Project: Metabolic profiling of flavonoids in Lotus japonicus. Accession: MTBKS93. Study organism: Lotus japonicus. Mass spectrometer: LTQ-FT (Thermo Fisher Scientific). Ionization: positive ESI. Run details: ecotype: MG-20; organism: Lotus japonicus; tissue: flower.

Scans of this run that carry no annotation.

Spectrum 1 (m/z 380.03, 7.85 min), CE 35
311.92:100
310.92:43
219.08:26
309.91:20
313.03:12

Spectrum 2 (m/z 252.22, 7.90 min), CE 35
207.08:100
184.16:13
208.08:8
154.22:6
175.10:4

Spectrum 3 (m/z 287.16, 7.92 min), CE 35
191.06:100
192.06:97
207.06:89
268.99:86
270.15:81
278.11:71
220.08:65
276.95:54
190.10:44
206.29:42

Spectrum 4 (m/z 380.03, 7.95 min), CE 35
311.97:100
311.01:42
309.96:23
219.08:21
313.02:13

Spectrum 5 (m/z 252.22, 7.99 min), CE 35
207.01:100
184.02:13
208.08:11
184.81:4

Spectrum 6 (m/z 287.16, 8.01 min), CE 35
269.13:100
192.02:63
207.06:61
190.19:60
270.03:36
277.19:35
220.09:35
241.06:32
243.81:30
278.04:27

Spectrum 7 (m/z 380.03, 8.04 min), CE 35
311.95:100
310.95:41
219.13:22
309.94:17
312.97:13

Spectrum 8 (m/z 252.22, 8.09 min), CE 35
207.03:100
184.05:14
208.09:8

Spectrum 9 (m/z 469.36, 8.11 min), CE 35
431.94:100
434.04:88
370.01:27
450.98:25
365.10:22
372.07:19
235.14:18
334.94:16
432.89:14
371.15:13

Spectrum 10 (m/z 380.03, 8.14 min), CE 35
311.93:100
310.96:42
219.21:19
309.97:18
312.94:14

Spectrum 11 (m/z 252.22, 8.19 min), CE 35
207.05:100
208.13:9
184.15:9
175.08:4
209.98:4
174.16:3
204.93:3

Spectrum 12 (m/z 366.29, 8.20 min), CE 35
249.03:100
203.13:8
185.16:4
205.05:3
349.08:3
250.11:3

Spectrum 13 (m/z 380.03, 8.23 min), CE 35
311.91:100
310.96:41
309.98:16
219.15:15
312.92:14

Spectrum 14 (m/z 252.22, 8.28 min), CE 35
207.06:100
208.14:11
175.06:4
209.96:4
184.09:3
205.01:3

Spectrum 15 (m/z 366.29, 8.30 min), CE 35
249.01:100
203.08:4
250.13:4

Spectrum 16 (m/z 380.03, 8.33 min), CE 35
311.92:100
310.96:41
309.92:20
219.09:19
312.93:14

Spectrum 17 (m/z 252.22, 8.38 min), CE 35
207.08:100
208.09:10
184.23:4
175.05:4
204.86:4
209.99:3

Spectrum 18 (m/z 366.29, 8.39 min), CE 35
249.06:100
250.03:5
173.11:3

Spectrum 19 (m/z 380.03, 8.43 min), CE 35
312.00:100
311.07:49
310.01:21
219.06:20
313.04:11

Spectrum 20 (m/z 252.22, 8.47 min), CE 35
207.02:100
208.02:9
205.10:4
154.23:4
175.03:4

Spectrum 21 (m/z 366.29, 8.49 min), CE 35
248.99:100
250.03:6

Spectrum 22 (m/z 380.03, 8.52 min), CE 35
311.97:100
311.02:45
310.00:26
219.20:19
312.95:13

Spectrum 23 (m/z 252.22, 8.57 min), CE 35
207.02:100
208.04:7
175.13:4
184.17:4
205.00:3

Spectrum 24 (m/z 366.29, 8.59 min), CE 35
249.08:100
250.14:6

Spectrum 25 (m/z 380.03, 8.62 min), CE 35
311.99:100
311.11:51
219.12:19
310.11:19
312.97:12

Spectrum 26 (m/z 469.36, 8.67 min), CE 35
431.93:100
433.93:84
235.25:25
334.99:23
369.93:22
451.00:21
307.07:18
334.02:14
432.94:11
401.64:10

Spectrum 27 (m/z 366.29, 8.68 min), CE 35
249.04:100
203.01:6
250.08:4
185.08:3
346.96:3

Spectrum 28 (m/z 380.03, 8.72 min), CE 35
311.94:100
310.98:40
309.95:17
219.03:17
313.09:11

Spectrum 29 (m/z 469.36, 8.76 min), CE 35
434.04:100
431.94:100
433.19:28
235.27:26
369.98:24
452.02:18
451.03:16
365.08:15
334.83:14
307.22:11

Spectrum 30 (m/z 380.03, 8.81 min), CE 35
311.93:100
310.94:43
219.09:19
309.92:15
312.96:14

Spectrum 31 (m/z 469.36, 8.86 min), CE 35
431.92:100
433.96:90
235.29:34
451.10:19
432.93:16
369.92:15
372.03:13
365.08:13
451.98:11
364.04:7

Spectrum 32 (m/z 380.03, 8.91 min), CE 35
311.94:100
310.94:44
309.93:19
312.93:15
219.13:15

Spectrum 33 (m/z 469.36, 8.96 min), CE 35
431.90:100
433.95:76
235.19:31
450.94:20
365.12:16
432.95:15
452.13:12
369.95:11
371.25:8
372.10:7

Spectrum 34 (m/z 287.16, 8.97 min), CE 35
122.03:100
269.14:81
268.29:53
270.20:43
198.09:34
230.15:32
199.20:31
242.03:27
206.21:25
207.19:24

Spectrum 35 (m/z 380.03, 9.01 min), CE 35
311.98:100
311.10:53
309.99:19
219.10:16
312.99:14

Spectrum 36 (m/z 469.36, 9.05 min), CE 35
433.98:100
431.90:95
235.19:45
364.94:27
369.94:21
450.98:19
432.99:18
452.12:17
425.08:12
363.93:10

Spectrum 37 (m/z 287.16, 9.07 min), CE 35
269.05:100
122.08:65
267.97:42
270.04:39
265.58:31
199.04:29
245.98:26
240.33:26
241.16:23
278.38:22

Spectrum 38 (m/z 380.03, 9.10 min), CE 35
311.92:100
310.93:42
309.95:18
219.16:15
312.90:12

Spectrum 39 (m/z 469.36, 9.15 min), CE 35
431.99:100
434.03:69
235.19:38
364.99:23
369.86:14
433.04:14
452.06:13
372.13:12
451.17:10
427.07:8

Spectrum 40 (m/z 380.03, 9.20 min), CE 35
312.00:100
311.03:46
309.96:22
219.09:15
312.97:13

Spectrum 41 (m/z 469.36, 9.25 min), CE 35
434.00:100
432.01:96
235.29:31
364.99:21
370.03:20
432.98:17
451.08:13
372.03:13
451.95:9
424.02:8

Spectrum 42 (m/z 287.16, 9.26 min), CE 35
267.96:100
269.05:96
270.11:73
122.14:59
230.29:48
199.12:46
245.19:43
265.45:37
190.85:32
242.34:31

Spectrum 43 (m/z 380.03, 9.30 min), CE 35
311.94:100
311.01:43
309.98:33
312.89:13
219.12:11

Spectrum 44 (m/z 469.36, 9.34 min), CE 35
431.92:100
433.97:92
235.27:21
451.03:14
432.86:14
370.02:13
365.00:12
449.94:11
451.93:11
372.13:11

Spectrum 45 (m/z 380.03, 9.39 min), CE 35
311.93:100
310.97:40
310.00:20
219.15:15
312.95:11

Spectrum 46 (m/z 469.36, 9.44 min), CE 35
432.00:100
434.00:88
235.16:39
372.13:16
432.96:15
452.00:15
451.10:13
369.98:13
449.77:8
421.73:7

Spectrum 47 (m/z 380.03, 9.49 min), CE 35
311.99:100
311.00:42
309.95:17
219.09:13
313.00:13

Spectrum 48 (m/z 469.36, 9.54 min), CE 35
431.93:100
434.05:86
235.30:22
369.97:14
452.04:14
432.88:13
423.99:12
274.07:10
451.05:10
422.79:8

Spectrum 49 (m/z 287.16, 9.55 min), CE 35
269.12:100
268.28:75
277.36:67
270.14:50
265.55:39
242.19:30
241.01:27
244.29:23
245.09:21
240.13:21

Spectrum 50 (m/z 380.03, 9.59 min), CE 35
311.99:100
311.12:56
309.96:25
219.13:18
312.98:11

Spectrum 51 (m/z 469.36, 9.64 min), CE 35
433.93:100
431.95:95
235.20:34
451.98:17
432.97:15
370.03:13
451.02:10
450.07:8
427.07:7
372.00:7

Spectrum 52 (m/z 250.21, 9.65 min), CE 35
173.05:100
114.97:31
117.08:11
174.12:10
175.03:8
101.08:5
230.95:5

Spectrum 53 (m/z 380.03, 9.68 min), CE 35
311.90:100
310.96:42
219.12:16
309.94:16
312.99:12

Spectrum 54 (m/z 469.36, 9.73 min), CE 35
432.02:100
434.05:89
235.25:43
451.08:17
452.08:14
450.18:11
432.95:11
428.76:9
370.02:8
423.66:8

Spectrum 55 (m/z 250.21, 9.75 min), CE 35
172.98:100
114.98:34
117.00:12
174.05:11
175.03:7
230.87:5
101.04:5
116.05:4

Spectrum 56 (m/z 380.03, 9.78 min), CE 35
311.98:100
311.01:45
309.98:20
219.08:12
312.98:12

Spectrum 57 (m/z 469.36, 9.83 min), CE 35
432.00:100
433.91:72
235.29:42
432.96:12
422.64:10
451.97:10
450.08:9
431.38:9
451.00:8
372.03:7

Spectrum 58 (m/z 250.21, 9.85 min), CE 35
172.99:100
114.96:31
174.01:12
117.11:12
175.02:7
101.00:7
231.01:6

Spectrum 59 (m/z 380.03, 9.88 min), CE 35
311.95:100
310.95:41
309.99:20
312.93:12
219.08:9

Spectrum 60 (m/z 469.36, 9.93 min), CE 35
431.99:100
433.98:75
235.20:42
451.99:18
369.97:14
432.96:13
451.02:12
297.22:12
449.95:11
423.10:10

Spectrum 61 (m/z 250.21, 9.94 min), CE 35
173.00:100
114.96:33
174.04:15
116.98:12
175.01:8
101.02:5
230.91:5

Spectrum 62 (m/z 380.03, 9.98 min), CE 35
311.94:100
310.95:44
309.93:16
312.91:13
219.10:10

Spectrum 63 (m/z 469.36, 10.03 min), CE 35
434.06:100
431.90:98
235.29:53
449.97:16
433.05:15
451.95:14
297.26:13
450.85:13
370.05:11
423.04:9

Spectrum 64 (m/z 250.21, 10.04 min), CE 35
172.98:100
114.94:34
117.04:13
174.05:11
175.01:8
101.02:6
230.99:6

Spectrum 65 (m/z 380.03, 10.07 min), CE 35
311.91:100
310.91:45
313.03:13
309.91:13
219.06:10

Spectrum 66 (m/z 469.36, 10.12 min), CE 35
431.93:100
433.97:80
450.16:46
426.28:38
265.07:32
425.23:31
424.10:30
452.00:29
266.16:28
451.08:26

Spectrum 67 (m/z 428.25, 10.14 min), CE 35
228.13:100
223.09:21
201.14:8
266.03:5
409.02:3

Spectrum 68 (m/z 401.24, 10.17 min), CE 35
201.12:100
152.11:6

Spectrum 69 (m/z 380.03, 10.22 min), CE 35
311.93:100
310.96:42
309.97:19
219.13:16
313.00:12

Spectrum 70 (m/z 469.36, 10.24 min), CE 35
431.95:100
433.99:80
370.09:24
452.05:20
450.23:17
433.25:16
235.24:15
451.09:15
372.09:10
422.87:9

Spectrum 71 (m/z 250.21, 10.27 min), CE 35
172.97:100
114.99:29
117.09:12
174.02:10
175.00:8
101.02:6

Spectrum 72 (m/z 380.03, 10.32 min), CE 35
311.97:100
311.00:45
309.94:20
219.03:18
313.10:13

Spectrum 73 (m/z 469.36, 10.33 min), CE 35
431.99:100
434.05:74
370.03:52
235.22:34
371.98:33
450.95:19
451.98:19
450.10:15
432.90:11
370.88:11

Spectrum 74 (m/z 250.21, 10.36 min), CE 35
172.99:100
114.98:34
174.07:13
117.02:12
175.06:7
101.15:6
231.10:4

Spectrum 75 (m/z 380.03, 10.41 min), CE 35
311.96:100
310.98:39
310.00:22
219.09:15
313.07:11

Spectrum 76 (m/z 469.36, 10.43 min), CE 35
433.93:100
431.94:94
450.77:29
235.31:28
370.00:20
372.16:13
452.13:12
433.01:10
422.11:5
277.18:5

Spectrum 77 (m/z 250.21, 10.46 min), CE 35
173.07:100
114.97:34
117.11:12
174.11:12
175.04:7
230.95:6
100.97:6

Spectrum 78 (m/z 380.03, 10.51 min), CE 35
311.95:100
310.93:42
309.95:24
219.15:20
313.00:11

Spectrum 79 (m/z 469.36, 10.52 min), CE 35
431.97:100
434.02:79
451.10:77
235.21:27
452.08:24
433.03:18
277.17:15
450.24:15
423.98:10
407.09:9

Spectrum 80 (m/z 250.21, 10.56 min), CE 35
172.97:100
114.99:35
117.00:13
173.99:11
174.93:9
100.96:7
230.93:7
116.14:4

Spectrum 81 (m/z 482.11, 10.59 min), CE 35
308.10:100
439.96:73
353.09:51
441.99:39
441.01:17
179.11:13
457.57:10
309.19:8
354.08:7
459.67:6

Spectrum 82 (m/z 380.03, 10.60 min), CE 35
311.97:100
311.01:42
219.17:19
310.00:14
312.99:12

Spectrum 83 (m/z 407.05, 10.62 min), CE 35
215.01:100
388.97:10
389.94:4

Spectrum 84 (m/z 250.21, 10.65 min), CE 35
173.01:100
115.03:29
117.08:10
174.02:10
101.13:6
175.01:6
231.03:3

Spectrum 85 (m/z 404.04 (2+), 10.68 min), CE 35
307.99:100
387.08:4

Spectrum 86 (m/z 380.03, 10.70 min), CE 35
311.96:100
310.96:41
219.04:19
309.90:13
312.96:12

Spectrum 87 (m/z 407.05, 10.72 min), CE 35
215.04:100
388.96:4

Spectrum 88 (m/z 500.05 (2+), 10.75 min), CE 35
403.75:100
308.04:51

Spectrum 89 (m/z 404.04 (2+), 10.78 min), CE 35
308.04:100

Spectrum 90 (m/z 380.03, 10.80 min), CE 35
311.94:100
310.98:42
309.96:20
219.09:15
312.91:12

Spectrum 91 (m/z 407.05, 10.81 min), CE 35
215.02:100

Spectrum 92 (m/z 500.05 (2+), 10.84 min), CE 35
403.74:100
308.00:54

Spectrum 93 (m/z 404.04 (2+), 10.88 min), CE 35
307.99:100

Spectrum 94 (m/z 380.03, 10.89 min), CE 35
311.93:100
310.95:43
219.05:18
309.91:17
312.93:13

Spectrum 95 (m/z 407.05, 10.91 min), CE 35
215.05:100
388.97:4

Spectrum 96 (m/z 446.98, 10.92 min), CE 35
428.80:100
312.98:15
429.84:11
384.85:10
340.91:9
410.94:8
356.89:7
250.94:4
322.96:4

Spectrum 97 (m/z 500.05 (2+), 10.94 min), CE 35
403.72:100
307.92:48
261.02:9
479.90:4
307.23:3

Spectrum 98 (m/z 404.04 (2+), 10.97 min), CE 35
307.95:100
308.59:6

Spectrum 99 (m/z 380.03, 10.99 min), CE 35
311.98:100
311.10:57
219.15:23
310.02:17
313.02:14

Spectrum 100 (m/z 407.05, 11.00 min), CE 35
215.04:100
389.01:6
390.02:3

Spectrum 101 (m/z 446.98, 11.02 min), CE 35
428.88:100
312.91:14
429.86:11
384.86:8
356.91:8
340.97:7
410.87:6
210.00:4
322.85:3
250.86:3

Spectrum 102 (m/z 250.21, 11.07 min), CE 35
172.96:100
114.95:33
116.97:12
173.98:11
174.94:9
230.95:6
101.07:6

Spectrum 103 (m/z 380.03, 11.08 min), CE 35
311.93:100
310.93:38
219.05:26
309.93:17
312.94:13

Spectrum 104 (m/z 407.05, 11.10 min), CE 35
215.07:100
388.96:7
389.93:4

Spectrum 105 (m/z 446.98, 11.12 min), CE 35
428.81:100
312.92:14
429.91:12
384.87:10
340.98:8
410.95:7
356.96:7
250.90:4

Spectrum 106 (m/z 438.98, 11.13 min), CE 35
420.94:100
393.90:84
421.96:14
394.95:14
420.19:13
402.86:11
332.92:9
376.96:5

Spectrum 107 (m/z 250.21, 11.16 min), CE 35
173.04:100
114.97:30
117.02:10
175.02:9
174.12:9
101.02:6
231.02:6

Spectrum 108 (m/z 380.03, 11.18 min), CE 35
311.98:100
311.03:46
219.11:36
309.99:18
313.00:12
202.15:4

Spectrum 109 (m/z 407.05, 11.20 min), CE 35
215.07:100
388.94:7
277.10:5

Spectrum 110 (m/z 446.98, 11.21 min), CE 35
428.79:100
312.98:17
410.95:12
429.80:11
384.78:10
356.90:8
341.02:8
251.00:4
209.97:4
323.05:3

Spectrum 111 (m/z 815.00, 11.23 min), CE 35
439.94:100
437.95:89
533.96:18
441.90:17
438.89:15
343.91:14
345.98:13
531.94:10
457.56:10
441.06:9

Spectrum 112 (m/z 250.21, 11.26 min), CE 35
173.00:100
115.00:28
174.01:10
117.11:10
175.08:8
100.93:6
230.93:5

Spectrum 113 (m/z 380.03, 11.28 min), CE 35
311.95:100
310.97:41
219.07:33
309.98:16
312.94:12

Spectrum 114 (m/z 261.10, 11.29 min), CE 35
242.06:100
98.00:70
200.24:46
243.10:41
244.09:39
214.19:34
220.04:31
115.09:24
216.03:23
212.09:22

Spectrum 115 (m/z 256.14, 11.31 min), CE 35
238.90:100

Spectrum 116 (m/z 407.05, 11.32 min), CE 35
215.02:100
277.10:30
388.97:9
148.16:7
388.01:4
278.15:3

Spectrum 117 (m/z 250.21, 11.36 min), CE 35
173.02:100
114.95:32
174.04:13
117.04:11
175.00:9
100.94:5
230.92:4
116.15:3

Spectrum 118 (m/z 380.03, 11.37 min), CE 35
311.97:100
310.98:43
219.13:24
309.96:20
313.00:10
